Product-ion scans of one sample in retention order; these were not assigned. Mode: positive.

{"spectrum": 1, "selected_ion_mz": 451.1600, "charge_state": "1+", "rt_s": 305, "masses": [331.1305,395.1017,387.1935,433.1543,451.1646,377.0916,165.0313,339.0395,369.1830,231.0783,321.0288,175.0155,313.1204,275.0681,135.0207,117.0100,147.0209,181.0263,347.0809], "heights": [100,94,58,55,48,43,15,14,9,8,6,6,4,4,3,3,2,2,2]}

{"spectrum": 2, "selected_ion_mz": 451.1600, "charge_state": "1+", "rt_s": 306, "masses": [395.0548,387.1531,433.0714,331.1068,394.1028,377.0673], "heights": [100,63,60,6,5,3]}

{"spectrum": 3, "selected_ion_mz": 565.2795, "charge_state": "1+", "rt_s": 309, "masses": [451.1646,509.2155,387.1911,395.0992,371.1652,433.1559,363.3054,504.4690,540.6574,287.9359,262.1288,317.7309,97.9704,255.9340,182.8408,178.9703], "heights": [100,24,13,10,10,10,9,8,8,8,8,7,7,7,7,7]}

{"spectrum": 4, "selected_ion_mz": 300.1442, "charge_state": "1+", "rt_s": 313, "masses": [283.0440,282.1128,265.1805,125.0272,240.0899,123.1346,170.1011,272.1124,166.9640,122.0046,110.9787,168.0670,240.9981,268.1215,108.1051,174.0991,207.1175,128.0128,237.0347,284.2796,264.0170,96.9723,67.1000,200.7613,196.1393,210.1141,107.0875,101.1098], "heights": [100,72,25,18,17,16,16,15,14,13,13,12,11,11,10,10,10,10,9,9,7,7,6,6,6,6,5,4]}

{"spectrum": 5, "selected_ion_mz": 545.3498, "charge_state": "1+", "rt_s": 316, "masses": [536.1263,536.8138,488.9827,527.2397,486.9879,485.0895,528.1365,486.0373,460.1408,457.0172,446.9741,498.4467,415.2580,513.2197,453.8850,374.9920,430.4381,425.2572,255.1903,509.1808,451.2088,269.2347,467.5436,446.2719,341.2169,196.9732,357.1167,438.1271], "heights": [100,83,48,40,31,30,17,15,15,14,13,11,10,10,10,10,10,10,9,9,9,9,9,8,8,7,7,7]}

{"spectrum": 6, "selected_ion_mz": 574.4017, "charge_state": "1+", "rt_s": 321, "masses": [556.4404,555.4946,565.4594,557.4393,489.1381,517.1910,539.2524,542.4531,476.4997,486.2179,516.3323,321.8096,511.3252,514.1908,444.2820,487.2338,485.0576,538.4174,518.2092,513.2701,508.7029,525.6890,296.2407,327.3077,150.8641,187.0513,460.4115,431.2507], "heights": [100,63,48,31,18,18,17,16,14,14,14,13,13,11,11,11,11,10,10,10,10,9,9,9,8,8,7,7]}

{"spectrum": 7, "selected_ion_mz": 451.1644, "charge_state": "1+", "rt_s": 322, "masses": [394.9803,433.1388,386.9778,442.6942,432.2812], "heights": [100,20,19,19,3]}

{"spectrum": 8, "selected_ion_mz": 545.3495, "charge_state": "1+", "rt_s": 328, "masses": [527.3189,414.7806,513.2261,528.2853,501.3563,385.3011,339.3089,536.3416,357.1926,509.1716,306.3033,293.1754,460.1213,481.9505,223.0771,450.3322,447.0211,263.1136,409.1803,430.6866,227.1967,454.2560,255.0790,432.2201,271.2525,499.5641,183.0822,543.4348], "heights": [100,52,34,31,26,24,24,23,22,21,18,16,14,14,14,13,13,12,11,11,11,10,10,10,10,9,9,8]}

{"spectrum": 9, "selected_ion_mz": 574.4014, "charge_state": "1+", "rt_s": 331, "masses": [284.0787,283.3296,270.0848,98.0554], "heights": [100,97,95,93]}

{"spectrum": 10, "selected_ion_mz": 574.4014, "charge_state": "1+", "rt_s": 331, "masses": [556.3900,557.2420,555.4119,487.3810,538.1617,511.2224,539.2949,489.2607,488.3377,541.6400,438.0974,277.1447,444.4211,515.5513,533.4533,495.0456,443.2489,485.1468,542.3992,476.9175,442.2074,500.1686,490.1725,458.2497,546.3431,468.4302,565.4537,314.9402], "heights": [100,73,67,42,36,28,22,14,14,12,12,12,10,9,9,9,9,9,9,8,8,8,8,8,8,7,7,7]}

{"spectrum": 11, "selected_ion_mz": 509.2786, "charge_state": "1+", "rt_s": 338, "masses": [509.2719,453.1614,491.3332,339.3135,449.2751,454.2869,490.5621,473.3087,465.3532,492.3943,450.1407,463.0884,395.3212,497.4399,467.2692,411.1747,424.1316,397.1790,284.2637,136.9223,423.4521], "heights": [100,54,18,9,8,7,4,3,2,2,2,2,2,2,2,2,2,1,1,1,1]}

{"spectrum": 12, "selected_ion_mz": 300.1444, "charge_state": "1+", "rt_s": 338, "masses": [283.2745,282.0074,240.1123,170.0820,243.2031,168.1196,238.2785,242.0323,186.9531,240.8932,65.0809,164.9901,86.0976,169.0191,214.0952,198.2460,264.2512,152.0548,222.1423,157.1512,214.9488,106.0951,237.1237,179.0916,136.9312,164.0612,227.1712,155.0943], "heights": [100,91,44,33,19,12,11,9,9,9,8,8,8,8,7,7,7,7,7,6,6,6,5,5,4,4,3,3]}

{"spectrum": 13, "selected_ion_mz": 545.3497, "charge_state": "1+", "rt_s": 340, "masses": [527.2858,279.1695,528.3331,487.3225,512.0012,321.9409,509.1459,473.0111,243.0970,385.0825,455.3478,459.9194,433.2532,339.0514,485.2147,371.3077,224.9878,476.8480,399.0187,435.8044,386.3955,446.8508,471.1609,463.3300,446.1744,484.3039,325.1794,357.2053], "heights": [100,34,32,17,14,13,13,13,13,12,11,11,10,9,9,8,7,7,7,7,6,6,6,6,5,5,5,5]}

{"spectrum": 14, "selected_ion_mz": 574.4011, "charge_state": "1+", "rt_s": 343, "masses": [556.3701,555.4177,557.4017,487.0345,539.3135,542.3130,516.2410,488.1280,514.9771,541.3988,489.2140,477.1329,309.2571,250.8539,540.3195,291.1435,523.4498,511.5551,279.1066,458.2497,538.4164,257.1786,431.2108,433.7800,527.3206,510.7333,277.2115,417.2745], "heights": [100,85,53,24,17,17,16,13,13,11,11,9,9,9,8,8,8,7,7,7,7,7,6,6,6,6,6,6]}

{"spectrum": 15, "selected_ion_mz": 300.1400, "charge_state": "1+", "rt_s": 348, "masses": [283.1433,282.0047,264.1545,164.9827,258.9358,243.0589,190.0918,258.2104,236.2904,291.6965,265.1778,168.1949,127.1566,192.1741,166.1665,186.0002,170.9997,283.9929,252.1092,210.0894,226.2128,88.9845,200.1351,150.9980,155.0923,99.9955,240.0991,167.2013], "heights": [100,64,19,11,9,9,8,8,7,7,7,6,5,5,4,4,4,4,3,3,3,3,3,2,2,2,2,2]}

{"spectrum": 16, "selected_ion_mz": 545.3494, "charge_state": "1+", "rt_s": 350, "masses": [527.3632,517.3838,404.1736,371.2496,526.5186,429.2749,140.1854,528.6931,318.2416,382.9568,310.1397,497.3178,299.0175,285.1917,345.1766,509.0695,225.0307,487.2450,295.3085,325.0001,355.2286,315.0401,400.3837,167.8657,459.2450,485.0060,209.0222,313.9251], "heights": [100,63,38,29,25,24,23,22,21,21,21,20,17,16,14,13,12,12,12,11,11,10,10,9,9,9,8,8]}

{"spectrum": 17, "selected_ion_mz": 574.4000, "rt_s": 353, "masses": [556.3983,452.4390,555.5126,557.3018,451.3024,539.1808,487.1210,488.3464,538.3611,511.0620,444.3602,513.2040,420.1791,386.3873,529.1514,377.1591,389.2946,514.1935,475.3517,516.2865,469.1960,477.2778,531.0892,489.2036,461.2903,455.3375,293.0297,432.3034], "heights": [100,36,34,30,23,18,15,15,12,12,11,11,10,9,9,9,8,8,7,7,7,6,6,6,6,6,5,5]}

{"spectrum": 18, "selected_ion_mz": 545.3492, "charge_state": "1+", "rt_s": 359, "masses": [527.4177,195.1571,509.6982,425.4485,275.2793,427.1332,426.4113,182.9883,486.2186,279.0113,349.2350,429.2088,485.2360,451.3949,403.4568,131.1418,469.3870,189.1029,125.0116,399.2139,441.3839], "heights": [100,39,27,20,19,16,13,12,10,10,9,8,7,7,7,6,6,5,4,4,4]}

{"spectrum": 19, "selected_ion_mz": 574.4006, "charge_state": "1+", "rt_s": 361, "masses": [556.4149,555.5732,488.3643,557.1042,487.2937,431.5242,538.3505,537.5042,413.1928,450.2116,511.1500,444.5117,261.2588,516.3056,410.3362,509.5277,121.0661,277.1766,539.2951,382.3537,457.3111,385.3438,460.7618,517.4402,529.2526,375.1838,388.3913,515.3708], "heights": [100,58,54,46,40,37,31,25,23,21,20,20,19,19,19,19,18,16,16,16,16,15,15,15,15,14,11,11]}

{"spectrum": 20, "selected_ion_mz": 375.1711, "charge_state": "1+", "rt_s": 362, "masses": [319.1093,375.1723,263.0468], "heights": [100,63,43]}

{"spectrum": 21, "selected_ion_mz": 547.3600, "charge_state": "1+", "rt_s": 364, "masses": [184.0731,284.8683,306.8525,133.0870,185.0768,184.8063,343.9085,307.8036,210.8379,130.0932,121.0225], "heights": [100,39,32,31,28,24,24,23,23,22,21]}

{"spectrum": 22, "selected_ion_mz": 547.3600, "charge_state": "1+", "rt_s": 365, "masses": [529.3584,530.2866,487.0819,511.2841,488.2259,538.3277,433.1778,528.7105,448.9935,184.0988,417.1841,473.3244,399.1002,411.1025,483.1246,285.0735,504.2000,305.1951,295.0392,489.2605,515.2577,419.0869,485.3165,267.1306,500.3046,389.2158,234.9781,323.1266], "heights": [100,98,71,20,18,15,14,13,12,12,9,9,7,7,7,7,7,7,7,7,6,6,6,6,6,5,5,5]}

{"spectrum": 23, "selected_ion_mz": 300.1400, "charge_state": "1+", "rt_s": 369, "masses": [282.1372,283.1208,264.1564,237.2863,254.2149,169.0541,236.0831,168.0052,156.1732,222.1923,174.1585,271.2612,225.0954,223.1161,201.8710,200.1340,198.2059,230.1755,90.0067,244.2159,171.1000,224.0674,122.0433,259.1972,173.0889,243.2303,97.9473,199.0932], "heights": [100,58,28,25,25,23,17,17,16,15,13,12,10,9,8,7,7,6,6,6,6,5,5,5,4,4,4,3]}

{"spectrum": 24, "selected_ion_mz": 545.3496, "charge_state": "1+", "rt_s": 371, "masses": [527.4046,485.2202,184.0841,528.2000,509.3614,487.0543,483.0773,484.2065,355.2076,486.0347,411.3070,415.1575,281.0692,518.4075,526.4031,491.3298,253.1500,510.3755,515.0422,513.3820,501.5216,389.2120,303.0080,185.0392,357.1341,521.7987,385.1200,225.0260], "heights": [100,51,42,35,28,27,26,25,22,20,20,17,14,13,13,13,12,10,10,10,9,9,9,9,9,9,8,8]}

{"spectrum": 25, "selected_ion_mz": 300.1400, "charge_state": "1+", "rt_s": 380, "masses": [283.2265,282.2902,264.1877,183.1566,168.9102,200.0739,227.1668,136.1400,244.1904,199.1126,258.2489,222.2540,139.1787,160.1166,275.8103,239.7579,107.0986,284.2530,151.1934,181.1375,256.2109,194.1993,229.0986,171.1346,198.2060], "heights": [100,64,32,19,13,13,11,10,10,8,7,7,7,6,6,6,6,5,5,5,4,4,3,3,3]}

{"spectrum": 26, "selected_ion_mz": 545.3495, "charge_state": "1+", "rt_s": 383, "masses": [184.0733,185.0770,104.1067,527.3308], "heights": [100,21,4,2]}

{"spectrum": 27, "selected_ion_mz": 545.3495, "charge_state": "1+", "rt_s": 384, "masses": [527.2470,183.9777,184.9918,526.2703,487.2549,528.3327,509.2216,485.2628,124.9222,486.2360], "heights": [100,83,21,10,5,4,3,3,3,2]}

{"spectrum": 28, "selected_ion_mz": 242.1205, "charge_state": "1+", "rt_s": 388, "masses": [224.0673,225.1471,182.0508,200.1239,183.1474,207.1350,214.1707,111.1381,184.1230,210.1163,196.0987,192.1310,204.1882,128.9989,165.1116,212.0052,109.0795,163.9920,210.9627,209.1295,215.1508,98.0542,206.1560,95.0868,58.0529,189.2003,213.0002,152.1988], "heights": [100,45,43,18,17,15,14,14,10,9,9,8,7,6,6,6,5,5,5,5,5,5,5,5,5,3,3,3]}

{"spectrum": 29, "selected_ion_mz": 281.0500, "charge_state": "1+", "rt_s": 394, "masses": [263.1384,207.1741,206.1173,245.3100,123.0254,149.1597,139.1151,165.1853,193.2142,235.0740,267.3278,211.1449,137.0750,221.2349,167.0897,154.9176,265.0315,264.2181,150.0297,185.0390,253.1144,254.1934,198.1527,223.2328,153.0867,239.2126,151.0988,201.0918], "heights": [100,30,21,18,17,12,11,11,9,8,8,7,7,6,6,5,5,5,5,5,5,4,4,4,4,4,3,3]}

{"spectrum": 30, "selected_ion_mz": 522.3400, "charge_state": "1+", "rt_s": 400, "masses": [184.0734,185.0771,186.0778,458.4081,504.3355,104.1068,486.4039,468.3932,124.9998], "heights": [100,38,27,5,4,4,3,3,2]}

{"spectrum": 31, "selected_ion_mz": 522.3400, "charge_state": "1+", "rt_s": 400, "masses": [504.3044,184.0096,185.0089,186.0208,503.4149,485.3707,486.3773,457.3648,458.3637,468.4151,502.2987,467.3508], "heights": [100,74,33,22,11,6,6,5,4,4,4,3]}

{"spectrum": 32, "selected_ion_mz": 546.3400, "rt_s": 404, "masses": [184.0732,546.3461,104.1068,185.0769,186.0777,105.1101,528.3354,485.2045], "heights": [100,56,44,34,25,14,12,2]}

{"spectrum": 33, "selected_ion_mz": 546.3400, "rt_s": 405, "masses": [528.2857,527.3109,184.0061,529.2997,185.0130,185.9940,526.2719,485.2172], "heights": [100,66,30,27,9,4,4,3]}

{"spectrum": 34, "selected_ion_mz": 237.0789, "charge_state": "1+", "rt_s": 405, "masses": [219.1126,103.9847,209.2238,104.8984,181.0495,177.1484,109.1211,153.1975,179.0926,173.2122,159.0955,135.0508,125.1224,189.0531,205.1688,123.1440,122.0926,145.0246,193.1153,127.1032,158.0307,195.9990,113.0610,195.0532,161.0470], "heights": [100,71,26,20,18,10,9,9,8,7,7,6,6,6,5,4,4,4,3,3,3,3,3,2,2]}

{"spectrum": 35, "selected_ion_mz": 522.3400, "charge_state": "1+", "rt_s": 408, "masses": [184.0732,104.1068,185.0768,186.0777,522.3456,105.1101,504.3349], "heights": [100,44,39,30,27,14,10]}

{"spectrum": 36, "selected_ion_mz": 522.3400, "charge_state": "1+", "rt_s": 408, "masses": [504.3533,503.3653,184.0576,185.0316,186.0384,502.3532], "heights": [100,35,23,10,6,4]}

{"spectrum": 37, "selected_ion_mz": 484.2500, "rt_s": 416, "masses": [484.2513,146.9819,337.2742,184.0734,338.2777,104.1069,185.0771,439.2220,359.2557,465.3168,105.1100,186.0781,147.9847], "heights": [100,41,15,12,5,5,4,4,3,2,1,1,1]}

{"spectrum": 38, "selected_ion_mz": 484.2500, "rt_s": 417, "masses": [465.2091,466.2572,146.8782,359.1683,184.0091,441.1785,337.1613,185.0511,360.2433,104.0527,467.3389,287.1522,338.2478,439.1187,186.0143,440.1301,269.2631,424.2412,423.2980,154.9293], "heights": [100,77,37,32,31,26,21,12,11,10,9,8,7,7,5,4,4,3,2,2]}

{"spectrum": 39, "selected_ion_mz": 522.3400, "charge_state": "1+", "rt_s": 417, "masses": [184.0733,104.1068,185.0770,522.3459,186.0777,105.1101,504.3354,461.2048], "heights": [100,43,36,30,29,15,10,5]}

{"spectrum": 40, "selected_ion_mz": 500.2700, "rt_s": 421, "masses": [457.2326,439.2221,337.2740,145.9980], "heights": [100,13,4,2]}

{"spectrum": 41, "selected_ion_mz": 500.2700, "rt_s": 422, "masses": [439.1683,457.1860,482.2156,483.2913,377.3159], "heights": [100,96,20,3,2]}

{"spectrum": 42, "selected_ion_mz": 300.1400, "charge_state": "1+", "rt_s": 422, "masses": [283.1624,282.3323,253.1667,167.8739,269.3282,173.1238,197.1361,125.0924,254.2248,220.1340,240.2437,235.2436,259.1071,138.9653,152.1256,238.0179,241.2183,98.9790,245.1228,268.1960,208.1099,114.0985,244.0981,215.1497,109.1396,284.1272,121.9677,199.2477], "heights": [100,96,42,41,26,25,23,23,17,16,16,11,11,11,11,9,8,7,7,7,6,6,6,5,4,4,4,4]}

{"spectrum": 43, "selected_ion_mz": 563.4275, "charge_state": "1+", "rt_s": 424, "masses": [339.2506,563.4281,247.1669,283.1880], "heights": [100,31,12,2]}

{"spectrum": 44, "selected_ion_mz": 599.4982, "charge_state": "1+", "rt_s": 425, "masses": [273.1805,319.2208,104.9919,318.2174,581.4517,517.3561,349.1667,514.2992,375.1827,581.3581,219.1734,260.2067,543.1960,267.1620,163.1135], "heights": [100,9,8,7,6,6,5,4,4,3,3,2,2,2,2]}

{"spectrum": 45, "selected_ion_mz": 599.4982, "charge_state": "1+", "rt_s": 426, "masses": [581.3609,582.4350,470.1555,273.1147,526.2975,514.2491,517.3914,525.5585,541.2814,580.4525,375.1549,542.3571,554.3041,538.0422,539.1519,564.4482,567.3637,543.2373,590.9024,501.2802,469.4196,515.1719,267.2000,499.5116,361.2696,318.2094,280.1400,319.2478], "heights": [100,83,82,62,44,23,23,20,20,20,16,16,14,14,12,12,12,10,10,10,10,9,9,9,9,9,8,8]}

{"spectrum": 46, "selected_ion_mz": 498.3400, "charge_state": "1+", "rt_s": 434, "masses": [184.0734,185.0770,186.0779,498.3439,104.1068,480.3351], "heights": [100,42,33,5,4,3]}

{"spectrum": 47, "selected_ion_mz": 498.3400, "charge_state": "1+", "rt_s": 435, "masses": [480.2621,183.9786,184.9824,479.3002,185.9781,478.2598], "heights": [100,84,38,31,28,6]}

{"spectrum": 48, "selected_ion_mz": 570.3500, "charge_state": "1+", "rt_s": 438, "masses": [552.2664,553.3323,184.0134,510.2188,371.1549,511.2229,509.1930,570.3469], "heights": [100,26,19,11,10,6,2,2]}

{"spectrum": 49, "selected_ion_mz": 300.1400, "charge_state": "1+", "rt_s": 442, "masses": [283.1537,282.2827,226.2578,284.1405,254.3193,265.1116,264.2384,168.0855,142.0953,267.1849,183.0526,212.0533,239.9482,266.1014,197.0963,255.2344,206.8990,199.2398,246.3001,200.0440,272.1711,195.2474,137.1773,184.1773,245.0877,67.9613,84.0707,242.1573], "heights": [100,53,35,35,25,20,16,16,10,8,8,7,6,6,5,5,5,4,4,4,4,4,3,3,3,3,3,3]}

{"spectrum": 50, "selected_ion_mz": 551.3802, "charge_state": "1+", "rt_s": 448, "masses": [146.9819,492.3082,346.3333,551.3817,368.3158], "heights": [100,100,55,22,6]}

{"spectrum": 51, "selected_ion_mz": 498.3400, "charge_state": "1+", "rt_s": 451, "masses": [184.0735,104.1069,185.0770,186.0778,498.3460,105.1102,480.3352,315.2802], "heights": [100,40,39,27,16,13,8,3]}

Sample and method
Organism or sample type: Homo sapiens
Acquired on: LTQ Velos ETD
Preparation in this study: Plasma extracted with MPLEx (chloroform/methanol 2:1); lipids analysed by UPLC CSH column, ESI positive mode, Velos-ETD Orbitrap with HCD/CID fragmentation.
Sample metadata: clinical group: undiagnosed disease network participant (proband or relative); material: blood plasma; method: LC-MS/MS lipidomics, positive mode
Title: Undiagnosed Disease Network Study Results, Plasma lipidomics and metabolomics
